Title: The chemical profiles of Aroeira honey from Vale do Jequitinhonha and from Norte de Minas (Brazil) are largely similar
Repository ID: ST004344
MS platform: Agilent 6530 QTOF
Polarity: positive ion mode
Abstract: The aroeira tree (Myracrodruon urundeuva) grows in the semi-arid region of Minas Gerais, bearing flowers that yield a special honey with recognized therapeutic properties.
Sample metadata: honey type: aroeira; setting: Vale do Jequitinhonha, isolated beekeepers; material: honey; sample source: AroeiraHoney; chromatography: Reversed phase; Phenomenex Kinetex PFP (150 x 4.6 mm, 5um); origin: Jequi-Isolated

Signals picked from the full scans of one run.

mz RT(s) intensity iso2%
245.082 442 1.2e3 -
190.086 443 2.4e3 -
467.201 443 1.3e3 -
105.034 443 1.1e3 -
441.300 443 9.4e2 -
247.109 443 2.1e3 -
329.173 444 1.6e3 -
467.207 444 1.4e3 -
265.025 444 1.4e3 -
315.157 444 1.1e3 -
128.143 444 3.5e3 -
122.054 444 1.2e3 -
428.185 445 2.4e3 -
334.141 445 1.7e3 -
316.130 445 1.0e3 -
258.171 445 2.3e3 -
145.076 445 2.1e3 -
130.086 445 1.6e3 -
132.103 445 1.5e3 -
303.145 446 9.4e2 -
223.062 446 1.1e3 -
273.185 446 1.1e3 -
135.055 447 1.9e3 -
138.964 447 1.4e3 -
149.059 447 2.4e3 -
116.931 447 1.6e3 -
263.127 447 1.2e3 -
133.064 447 1.2e3 -
154.051 448 2.9e3 -
253.108 448 1.2e3 -
319.166 448 2.0e3 -
222.112 448 1.9e3 -
216.102 449 2.3e3 -
158.098 449 1.4e3 -
170.997 449 1.1e3 -
144.102 449 9.9e2 -
119.073 449 9.8e2 -
313.179 449 9.4e2 -
154.975 449 1.3e3 -
245.077 449 9.3e2 -
316.998 449 9.3e2 -
107.050 449 9.2e2 -
264.124 450 2.1e3 -
179.071 450 1.9e3 -
382.148 450 1.8e3 -
310.093 450 1.7e3 -
322.126 451 2.0e3 -
234.149 451 2.1e3 -
341.143 451 1.4e3 -
185.110 452 1.8e3 -
122.968 452 1.5e3 -
138.966 452 1.4e3 -
167.033 452 1.3e3 -
207.032 452 1.2e3 -
148.112 452 1.1e3 -
189.079 452 1.1e3 -
365.102 452 1.5e3 -
127.038 452 1.0e3 -
126.965 452 1.0e3 -
170.994 453 1.3e3 -
373.183 453 1.3e3 -
441.805 453 1.1e3 -
312.235 453 9.8e2 -
238.144 454 1.3e3 -
309.099 454 3.1e3 -
367.100 454 2.4e3 -
313.127 454 2.1e3 -
322.200 454 2.0e3 -
236.131 454 2.0e3 -
501.161 454 1.7e3 -
165.055 454 1.2e3 -
104.107 454 1.2e3 -
219.049 454 9.4e2 -
501.155 455 1.5e3 -
310.097 455 1.4e3 -
149.057 455 1.8e3 -
391.193 455 1.2e3 -
176.070 455 1.2e3 -
327.108 455 1.0e3 -
363.112 455 9.8e2 -
121.029 456 2.7e3 -
365.107 456 1.9e3 -
216.980 456 1.2e3 -
203.083 456 9.4e2 -
109.066 456 1.8e3 -
273.187 456 1.0e3 -
502.193 457 1.5e3 -
123.101 457 1.3e3 -
204.064 457 1.1e3 -
334.105 457 9.8e2 -
315.156 458 1.7e3 -
175.922 458 1.1e3 -
202.088 458 1.4e3 -
152.981 458 1.3e3 -
227.127 459 1.6e3 -
391.285 459 1.4e3 -
233.135 459 1.3e3 -
132.102 459 1.2e3 -
134.893 459 1.7e3 -
193.096 459 1.4e3 -
